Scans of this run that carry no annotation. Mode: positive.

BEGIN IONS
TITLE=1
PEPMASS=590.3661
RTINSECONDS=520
590.363 100
588.356 23
530.350 28
335.212 20
333.147 17
327.341 18
280.148 22
262.149 16
234.144 26
223.096 36
207.133 19
205.083 30
183.979 16
155.094 16
END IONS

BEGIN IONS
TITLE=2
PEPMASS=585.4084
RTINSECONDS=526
421.258 25
383.276 18
354.228 33
352.214 21
281.149 32
280.155 100
262.143 22
253.147 27
244.130 29
235.128 22
234.145 78
217.122 22
216.136 61
105.071 18
END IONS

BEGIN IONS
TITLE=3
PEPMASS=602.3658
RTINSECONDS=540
602.364 100
543.375 35
542.346 54
491.263 31
430.224 24
411.274 21
409.274 35
326.212 22
292.156 41
274.145 23
246.149 34
228.141 46
225.078 33
104.105 21
END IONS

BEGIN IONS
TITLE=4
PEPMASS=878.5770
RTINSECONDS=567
731.408 20
693.361 28
675.353 28
639.417 20
637.300 41
583.235 16
581.236 82
563.233 31
528.298 25
527.299 100
471.239 72
415.174 65
305.976 17
184.070 21
END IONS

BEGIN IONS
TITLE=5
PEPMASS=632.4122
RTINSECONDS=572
632.414 100
630.523 17
630.400 31
294.174 34
293.171 32
277.212 19
266.140 75
251.091 21
219.129 18
211.093 17
205.125 23
205.090 19
184.075 37
169.050 23
END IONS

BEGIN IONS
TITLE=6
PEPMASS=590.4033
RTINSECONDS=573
590.400 100
588.397 14
587.531 14
587.522 12
480.265 13
479.271 15
478.280 25
367.133 17
310.311 20
249.112 22
191.067 17
177.084 16
153.051 12
87.039 12
END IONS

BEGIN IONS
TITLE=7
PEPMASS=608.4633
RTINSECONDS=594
606.430 27
494.313 20
435.303 24
434.294 27
364.177 17
337.186 31
336.181 40
323.162 18
322.170 22
276.158 100
258.150 65
235.136 26
217.121 25
99.112 23
END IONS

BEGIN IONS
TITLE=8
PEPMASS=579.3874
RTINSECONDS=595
579.385 100
577.368 28
522.085 5
504.865 6
468.261 9
467.265 11
465.240 7
296.150 5
242.141 6
213.108 6
195.058 5
119.084 5
100.108 5
81.062 5
END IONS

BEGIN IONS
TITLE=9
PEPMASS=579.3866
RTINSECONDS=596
579.386 100
577.372 77
521.314 10
517.347 16
467.270 11
466.242 15
465.247 20
355.145 10
293.212 10
233.065 11
142.934 10
133.099 13
100.066 10
45.949 10
END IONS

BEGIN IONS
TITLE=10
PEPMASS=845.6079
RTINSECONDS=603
845.605 96
843.677 14
843.616 15
781.556 18
780.552 36
721.467 22
661.608 17
598.489 15
364.177 17
297.095 34
281.090 15
279.085 30
185.072 15
184.072 100
END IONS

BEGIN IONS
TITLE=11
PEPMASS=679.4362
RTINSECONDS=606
679.438 100
677.537 23
677.422 100
619.397 18
617.407 44
297.092 18
279.083 19
239.090 74
237.072 24
221.081 18
219.061 18
200.211 18
193.082 22
133.084 20
END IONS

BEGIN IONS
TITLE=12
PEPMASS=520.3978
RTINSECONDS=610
520.398 34
408.273 12
296.147 16
278.135 35
251.144 12
250.143 100
236.122 9
208.133 10
191.106 30
190.120 23
185.162 8
163.111 10
149.096 17
135.113 11
END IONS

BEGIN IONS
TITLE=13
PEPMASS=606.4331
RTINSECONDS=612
604.586 38
603.411 34
563.404 23
494.282 35
493.273 61
434.288 39
322.165 100
304.151 84
283.260 24
276.157 61
251.089 23
200.102 20
180.071 22
137.096 30
END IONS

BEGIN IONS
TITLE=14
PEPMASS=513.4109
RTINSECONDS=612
513.410 100
398.289 13
311.316 15
215.131 13
202.120 15
193.189 15
187.147 13
182.051 15
159.116 18
140.127 17
135.109 13
132.103 14
111.117 13
109.063 13
END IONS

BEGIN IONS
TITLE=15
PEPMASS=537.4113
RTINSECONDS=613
537.413 100
534.448 8
465.853 7
364.325 7
282.278 26
281.297 9
257.204 6
255.142 7
189.160 6
156.011 7
135.113 14
110.101 7
93.954 7
61.092 6
END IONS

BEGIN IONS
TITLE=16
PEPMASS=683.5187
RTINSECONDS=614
364.210 9
325.165 44
309.152 7
308.148 53
307.151 7
290.136 11
280.152 6
270.104 11
269.101 100
251.091 84
244.134 9
233.079 26
223.097 12
205.084 13
END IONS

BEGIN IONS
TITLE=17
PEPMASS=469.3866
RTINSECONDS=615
469.388 100
423.355 10
335.298 9
326.368 9
326.305 21
323.348 17
322.344 29
280.300 10
254.250 11
242.184 11
196.084 12
169.161 12
99.098 10
93.067 10
END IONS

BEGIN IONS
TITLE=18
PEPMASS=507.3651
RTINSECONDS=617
507.365 100
505.495 17
505.349 15
395.235 27
394.225 16
393.231 22
322.037 16
243.020 19
227.194 14
207.099 16
191.141 17
124.997 16
119.082 15
82.060 16
END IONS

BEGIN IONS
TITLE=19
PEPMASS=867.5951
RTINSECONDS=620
865.521 19
864.689 17
863.547 17
791.582 21
506.273 51
465.271 18
447.259 25
446.253 39
391.188 18
390.191 100
372.183 79
344.187 17
207.996 18
101.068 78
END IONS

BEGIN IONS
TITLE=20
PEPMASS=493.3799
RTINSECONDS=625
452.331 17
451.332 29
435.333 10
434.324 24
433.321 64
407.322 10
406.330 20
405.325 100
365.166 13
203.109 8
182.075 14
181.049 17
109.063 13
91.052 9
END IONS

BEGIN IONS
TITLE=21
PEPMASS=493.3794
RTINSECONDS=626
493.374 12
451.332 47
435.318 12
434.322 42
433.321 65
406.329 80
405.325 100
383.216 13
365.168 17
309.113 11
203.110 17
181.049 25
109.062 21
107.048 11
END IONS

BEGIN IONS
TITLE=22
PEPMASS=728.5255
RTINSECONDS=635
725.547 20
669.437 18
666.487 19
627.525 21
542.489 22
336.135 26
298.098 20
297.095 100
280.084 20
279.085 78
261.077 20
235.089 19
233.080 23
184.071 30
END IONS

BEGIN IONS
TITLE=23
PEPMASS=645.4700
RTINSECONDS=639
645.470 100
643.512 16
535.318 11
508.458 9
334.222 11
333.196 22
314.283 12
313.271 10
254.075 13
253.068 22
235.057 14
181.048 11
124.081 10
72.041 9
END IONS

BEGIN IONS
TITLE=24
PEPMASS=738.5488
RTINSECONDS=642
738.546 100
735.445 13
734.556 11
734.486 9
674.464 10
671.479 11
599.508 11
359.104 9
348.149 17
254.080 14
253.070 17
185.075 16
184.072 39
164.007 10
END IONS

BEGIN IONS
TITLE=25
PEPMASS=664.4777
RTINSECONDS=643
664.476 100
662.491 22
661.466 29
631.485 24
553.351 17
552.349 38
380.207 17
367.246 18
339.285 19
294.208 22
293.208 85
282.273 18
264.267 52
109.103 15
END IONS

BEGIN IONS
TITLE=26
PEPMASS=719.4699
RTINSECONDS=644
719.473 100
578.527 41
577.521 43
506.486 28
285.095 24
272.248 23
267.084 66
265.272 47
264.270 90
252.266 33
239.236 25
221.081 31
184.071 65
151.070 24
END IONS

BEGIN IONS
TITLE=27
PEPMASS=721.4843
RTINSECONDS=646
721.487 100
719.472 96
661.462 17
578.523 18
577.516 29
341.157 16
324.140 17
267.085 25
265.075 19
253.066 24
249.076 21
221.082 15
184.070 61
81.068 16
END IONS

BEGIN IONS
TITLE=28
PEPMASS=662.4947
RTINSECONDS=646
662.496 100
660.483 22
659.446 12
553.352 15
552.358 39
550.372 17
492.331 20
339.287 18
324.150 12
278.135 12
264.267 19
206.116 13
196.131 11
89.054 11
END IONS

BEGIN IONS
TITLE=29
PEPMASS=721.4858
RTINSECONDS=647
721.487 100
719.471 60
718.488 32
666.477 19
607.332 34
605.552 17
579.524 30
578.515 27
577.513 34
324.140 18
285.098 21
249.074 20
208.148 17
184.071 33
END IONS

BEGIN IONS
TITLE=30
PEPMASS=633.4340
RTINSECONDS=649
633.435 100
631.488 11
630.594 7
547.546 7
523.324 9
522.369 9
522.314 10
521.307 41
411.196 10
409.184 9
405.246 6
241.067 12
167.102 6
151.114 7
END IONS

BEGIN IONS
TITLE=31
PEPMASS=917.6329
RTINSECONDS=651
917.631 100
915.675 50
915.625 69
914.583 67
782.561 44
780.553 56
408.176 37
251.093 34
203.133 31
193.122 32
189.074 34
178.126 31
124.083 49
102.070 36
END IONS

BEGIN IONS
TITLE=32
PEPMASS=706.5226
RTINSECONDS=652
706.528 29
702.505 10
595.397 11
482.281 13
418.264 10
406.214 7
296.177 7
234.147 8
220.166 7
185.078 7
184.070 100
175.144 7
153.129 7
112.043 7
END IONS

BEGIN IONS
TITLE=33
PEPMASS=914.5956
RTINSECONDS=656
914.595 100
912.723 16
911.665 8
420.200 12
418.193 17
407.177 8
378.189 15
363.139 7
351.104 16
321.138 9
309.281 7
309.124 9
200.124 9
117.090 8
END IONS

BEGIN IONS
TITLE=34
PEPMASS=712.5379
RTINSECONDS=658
712.537 74
641.521 31
575.501 50
499.340 32
498.349 31
368.208 47
353.157 39
335.213 29
322.121 37
279.085 100
278.136 40
232.138 71
217.080 29
207.102 40
END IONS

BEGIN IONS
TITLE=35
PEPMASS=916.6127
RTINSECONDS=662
916.614 100
914.596 72
912.735 18
854.567 27
780.710 15
780.542 22
745.448 15
481.237 20
425.181 18
407.176 28
378.191 17
332.190 18
321.129 21
289.108 15
END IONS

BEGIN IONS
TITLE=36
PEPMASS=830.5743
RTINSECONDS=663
830.572 100
828.559 79
770.558 7
770.485 5
769.540 7
768.532 8
759.580 5
646.493 5
374.155 7
355.067 6
334.169 7
295.116 13
184.071 8
146.978 5
END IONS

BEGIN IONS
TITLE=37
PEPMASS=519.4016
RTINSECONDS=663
519.402 100
517.424 10
516.366 10
499.369 14
448.845 11
445.386 10
397.362 11
387.321 10
366.252 11
346.269 11
298.343 10
237.148 29
176.066 13
161.128 11
END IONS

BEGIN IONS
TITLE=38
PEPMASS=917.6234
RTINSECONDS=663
917.627 100
915.614 34
914.589 61
913.624 16
857.610 24
856.603 21
789.527 17
782.566 21
378.189 23
321.135 22
312.868 19
311.262 20
243.107 16
124.084 16
END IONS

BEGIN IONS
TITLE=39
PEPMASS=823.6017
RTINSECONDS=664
821.542 37
820.517 33
504.297 29
464.298 57
448.236 53
392.169 46
375.164 24
374.161 92
353.179 28
352.175 70
350.162 22
334.167 100
332.147 32
283.117 26
END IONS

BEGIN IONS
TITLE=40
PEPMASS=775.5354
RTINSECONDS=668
775.535 100
773.598 14
773.527 22
772.628 14
772.551 14
663.402 16
597.490 26
391.224 14
371.237 13
337.205 14
184.071 51
146.978 35
144.070 14
132.096 13
END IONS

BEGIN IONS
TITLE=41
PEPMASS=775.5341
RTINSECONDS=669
775.534 100
773.580 11
772.552 15
721.475 21
663.401 11
658.510 15
584.092 10
575.510 12
223.087 10
197.040 11
185.070 16
184.072 38
181.079 11
142.948 11
END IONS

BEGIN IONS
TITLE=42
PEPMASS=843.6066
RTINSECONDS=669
843.605 100
783.569 46
782.572 22
780.559 17
703.031 16
426.236 16
425.321 16
279.087 16
217.103 20
173.135 17
146.978 20
145.086 16
124.080 18
87.041 16
END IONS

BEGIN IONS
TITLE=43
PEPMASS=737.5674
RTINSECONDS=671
735.489 27
348.143 33
308.152 100
306.130 36
290.138 22
288.124 36
269.101 50
259.154 23
253.074 22
251.090 49
239.090 26
184.071 73
181.049 48
150.087 21
END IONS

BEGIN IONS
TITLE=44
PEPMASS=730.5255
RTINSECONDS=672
730.520 100
727.527 23
353.156 20
297.097 19
295.140 21
294.133 61
293.173 28
279.082 21
270.096 19
250.145 37
210.075 31
208.126 19
184.073 72
101.069 20
END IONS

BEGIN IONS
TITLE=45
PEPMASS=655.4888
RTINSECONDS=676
655.493 100
544.359 30
478.322 16
432.233 15
306.236 36
225.074 67
215.087 21
207.065 17
198.083 25
197.076 20
169.117 16
152.029 19
144.075 17
138.087 16
END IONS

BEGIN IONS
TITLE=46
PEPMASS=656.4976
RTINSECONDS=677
656.489 100
545.364 23
544.363 29
477.313 29
373.242 15
319.221 20
287.255 15
243.082 18
226.075 31
225.076 88
216.100 16
207.064 26
197.074 24
179.065 21
END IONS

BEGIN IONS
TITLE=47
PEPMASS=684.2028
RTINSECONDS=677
431.091 24
430.086 21
429.088 100
360.032 25
359.028 71
357.064 26
356.065 31
355.069 54
341.021 33
299.060 21
286.016 22
239.092 27
225.041 27
223.058 31
END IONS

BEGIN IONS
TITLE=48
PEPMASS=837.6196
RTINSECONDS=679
834.544 22
833.540 9
780.551 10
476.298 25
403.217 9
365.179 15
364.172 100
347.168 13
346.165 79
319.170 11
318.170 9
300.158 16
184.073 11
118.082 13
END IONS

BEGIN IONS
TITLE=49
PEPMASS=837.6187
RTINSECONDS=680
834.649 12
834.546 14
782.561 11
780.543 12
477.304 11
365.177 18
364.175 84
347.166 24
346.165 100
318.167 10
300.160 13
295.114 12
277.106 11
254.146 11
END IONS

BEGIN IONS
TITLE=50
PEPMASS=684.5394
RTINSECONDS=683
432.089 23
430.090 30
429.086 55
359.031 61
357.066 39
355.073 57
341.021 30
299.058 23
239.091 27
225.075 100
225.043 33
207.066 22
149.044 34
147.067 48
END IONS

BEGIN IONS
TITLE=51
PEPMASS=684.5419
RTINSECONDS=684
431.085 24
430.087 24
429.091 30
362.031 28
360.031 29
359.029 57
356.072 30
355.068 46
299.061 29
243.084 32
239.092 29
225.074 100
221.084 23
207.028 24
END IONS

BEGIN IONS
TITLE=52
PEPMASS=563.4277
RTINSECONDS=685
563.428 100
561.490 19
561.405 17
560.515 41
521.467 14
453.306 17
451.309 36
322.201 17
312.232 17
310.304 41
282.279 16
252.267 15
151.072 14
104.005 14
END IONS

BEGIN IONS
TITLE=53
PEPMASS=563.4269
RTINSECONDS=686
563.426 100
561.557 13
561.407 18
561.321 33
561.217 11
560.522 23
548.612 14
451.307 31
449.279 11
352.289 14
299.299 21
284.170 14
267.274 11
264.262 12
END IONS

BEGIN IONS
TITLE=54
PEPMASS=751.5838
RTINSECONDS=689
749.544 6
748.529 6
747.502 5
710.379 5
450.284 9
338.160 18
321.151 21
320.150 100
302.139 12
292.153 6
275.142 6
274.143 10
256.133 6
253.072 6
END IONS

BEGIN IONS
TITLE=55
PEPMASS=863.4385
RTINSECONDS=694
863.436 100
861.566 42
859.604 11
725.557 15
428.247 17
427.249 22
416.216 11
414.218 13
320.147 15
263.129 12
135.079 20
130.097 12
119.083 14
54.923 12
END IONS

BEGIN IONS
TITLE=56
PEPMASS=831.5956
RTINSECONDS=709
831.592 100
828.624 13
774.486 12
649.516 15
398.226 12
314.125 12
309.084 15
308.076 11
267.089 15
207.137 14
184.072 20
155.116 14
150.090 12
146.981 12
END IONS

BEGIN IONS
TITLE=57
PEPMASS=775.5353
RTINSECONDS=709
775.533 100
773.608 12
772.588 9
771.619 15
721.484 11
334.201 8
266.068 12
265.061 10
194.995 13
184.109 10
184.073 13
133.085 8
130.085 10
124.087 9
END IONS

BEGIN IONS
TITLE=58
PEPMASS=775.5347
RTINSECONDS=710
775.532 100
773.571 9
772.599 7
771.602 7
721.484 8
708.762 6
267.089 10
265.072 13
211.095 7
185.076 7
184.072 24
167.979 7
130.096 7
124.088 6
END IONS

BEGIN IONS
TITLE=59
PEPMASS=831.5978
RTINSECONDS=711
831.596 100
828.590 19
760.482 16
678.499 17
645.478 16
428.324 14
382.156 19
381.158 16
363.071 16
308.095 16
287.109 15
207.028 15
184.069 39
151.083 17
END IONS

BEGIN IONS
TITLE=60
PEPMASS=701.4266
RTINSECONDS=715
698.454 11
646.366 36
645.364 100
633.505 13
371.097 16
355.069 15
311.330 12
257.102 11
207.170 11
185.070 12
184.072 62
132.101 11
125.953 11
98.983 11
END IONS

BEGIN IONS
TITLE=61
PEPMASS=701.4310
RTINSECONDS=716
647.376 17
646.372 35
645.367 100
633.497 8
632.492 7
537.444 7
504.311 8
288.003 7
282.223 7
223.060 10
184.071 26
147.063 7
144.084 7
97.044 7
END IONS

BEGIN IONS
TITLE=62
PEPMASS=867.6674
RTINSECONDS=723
532.291 20
509.313 22
436.232 22
397.188 22
381.178 33
380.167 19
379.173 25
363.161 35
362.157 45
334.170 26
323.113 100
305.102 55
259.008 16
207.998 18
END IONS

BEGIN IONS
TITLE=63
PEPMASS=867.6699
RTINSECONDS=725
863.589 23
397.183 25
381.172 18
380.168 23
379.174 51
363.160 24
362.161 39
344.149 18
342.127 21
341.122 19
324.116 25
323.113 100
259.090 17
116.084 16
END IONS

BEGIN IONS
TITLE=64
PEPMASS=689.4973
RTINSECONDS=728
689.493 100
686.453 13
600.799 12
577.463 13
577.371 26
357.118 15
305.212 12
297.153 15
241.066 13
239.079 15
221.035 12
175.142 13
135.000 12
109.098 12
END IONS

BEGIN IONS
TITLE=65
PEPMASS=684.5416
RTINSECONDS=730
481.454 9
465.257 12
313.136 18
257.068 27
253.101 10
240.052 14
239.054 100
222.046 19
221.042 20
212.072 10
177.052 9
149.057 21
115.038 10
109.099 9
END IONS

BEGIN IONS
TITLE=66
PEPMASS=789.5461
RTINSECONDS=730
789.546 100
787.587 27
786.587 21
649.509 15
647.505 8
555.416 8
493.376 8
280.077 9
239.052 8
195.008 9
185.075 39
184.072 91
125.080 8
117.090 9
END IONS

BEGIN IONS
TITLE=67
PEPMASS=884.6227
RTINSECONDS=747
884.622 100
824.603 10
666.502 8
511.494 9
392.167 12
374.159 11
356.158 8
325.086 21
307.081 8
275.136 8
234.266 9
226.950 8
146.091 9
107.042 8
END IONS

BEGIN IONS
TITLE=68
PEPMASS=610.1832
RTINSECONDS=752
489.045 37
421.000 25
419.996 24
357.063 52
356.070 40
355.070 100
326.966 24
299.059 48
285.007 73
281.054 35
266.996 30
239.093 48
225.040 25
221.085 75
END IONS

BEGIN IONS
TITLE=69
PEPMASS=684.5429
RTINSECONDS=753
561.495 14
560.494 20
492.066 12
336.384 12
313.130 13
277.094 12
271.268 12
241.069 35
240.058 31
239.054 100
223.059 23
221.044 19
198.976 14
81.066 13
END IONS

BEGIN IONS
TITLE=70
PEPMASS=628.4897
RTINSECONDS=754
626.669 24
586.184 13
562.508 13
562.449 13
561.501 51
560.497 100
560.445 13
493.672 13
433.063 12
305.927 13
283.297 12
233.211 14
186.992 13
101.057 14
END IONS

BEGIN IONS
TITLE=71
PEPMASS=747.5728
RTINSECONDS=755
747.572 100
745.559 60
634.441 22
605.546 17
603.536 24
561.491 17
560.520 17
352.901 16
266.263 17
260.793 17
223.111 16
206.889 16
184.070 21
125.135 18
END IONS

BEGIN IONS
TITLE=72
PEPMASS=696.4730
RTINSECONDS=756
694.631 32
693.506 11
562.503 13
561.505 34
560.497 100
369.349 12
327.154 13
253.071 42
235.061 18
194.199 11
191.061 12
179.083 10
177.117 11
80.946 11
END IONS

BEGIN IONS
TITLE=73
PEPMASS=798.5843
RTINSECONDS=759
798.581 100
687.465 18
561.493 18
560.553 13
560.503 28
374.149 13
349.137 16
330.142 15
297.071 14
182.048 15
146.971 13
140.904 13
122.871 15
116.073 14
END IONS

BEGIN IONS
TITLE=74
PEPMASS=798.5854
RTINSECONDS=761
798.582 100
795.562 8
687.454 10
686.462 7
560.498 9
348.146 10
330.128 10
293.095 9
258.829 7
256.980 8
239.048 8
227.020 7
219.904 7
184.070 8
END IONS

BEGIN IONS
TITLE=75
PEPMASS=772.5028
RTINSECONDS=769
770.707 13
770.559 15
769.687 17
705.515 18
704.511 54
703.514 100
565.555 17
305.212 12
253.070 15
195.000 19
185.072 16
184.072 62
181.045 16
132.098 15
END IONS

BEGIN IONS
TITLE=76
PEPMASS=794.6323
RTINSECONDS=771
790.543 21
650.529 24
496.270 19
405.217 19
404.212 33
374.119 19
366.147 18
350.206 21
348.146 100
304.151 45
302.141 44
286.141 21
258.149 60
181.048 48
END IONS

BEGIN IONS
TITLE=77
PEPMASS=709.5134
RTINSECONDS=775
706.523 17
705.520 20
664.453 23
663.452 85
609.391 15
608.388 42
607.389 86
553.328 21
552.325 26
551.325 100
496.267 18
495.270 29
350.158 18
152.117 14
END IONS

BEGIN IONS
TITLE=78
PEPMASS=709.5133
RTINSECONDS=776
706.518 14
705.510 14
664.458 26
663.449 60
609.396 22
608.395 49
607.495 12
607.390 100
552.327 59
551.389 11
551.327 59
496.269 30
495.329 12
495.267 39
END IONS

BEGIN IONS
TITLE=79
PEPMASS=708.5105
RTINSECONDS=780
708.510 8
705.519 15
667.909 7
664.460 52
663.455 79
609.395 10
608.392 53
607.391 100
553.332 15
552.334 41
551.328 75
496.271 19
495.264 63
439.207 9
END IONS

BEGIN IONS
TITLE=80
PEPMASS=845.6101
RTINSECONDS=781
845.610 100
782.552 17
721.479 23
673.466 17
297.097 26
279.085 35
184.107 33
184.074 19
183.091 23
182.133 21
182.092 18
180.150 18
180.106 22
178.125 23
END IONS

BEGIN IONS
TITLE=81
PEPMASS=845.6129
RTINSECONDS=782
845.611 100
842.633 16
841.614 13
780.551 26
778.528 14
410.222 18
342.203 13
297.096 31
279.094 36
183.131 14
183.093 13
182.128 15
181.109 18
176.061 15
END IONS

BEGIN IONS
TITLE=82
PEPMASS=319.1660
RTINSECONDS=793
319.164 100
278.138 22
276.140 22
262.116 13
258.117 13
249.114 10
237.113 29
214.132 11
213.113 55
197.088 10
187.088 11
126.065 11
82.061 11
72.010 10
END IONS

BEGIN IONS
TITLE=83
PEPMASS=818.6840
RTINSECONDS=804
818.691 8
815.709 9
703.879 7
702.476 6
675.628 7
674.622 7
633.575 9
554.409 6
471.170 10
452.368 6
185.076 17
184.073 100
140.975 6
124.995 7
END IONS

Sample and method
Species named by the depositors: Homo sapiens
MS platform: maXis
Preparation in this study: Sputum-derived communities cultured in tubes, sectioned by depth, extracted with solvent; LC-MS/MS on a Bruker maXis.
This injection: material: sputum culture section; treatment: untreated
Title: 3D WinCF Tubes
Tags: cystic fibrosis
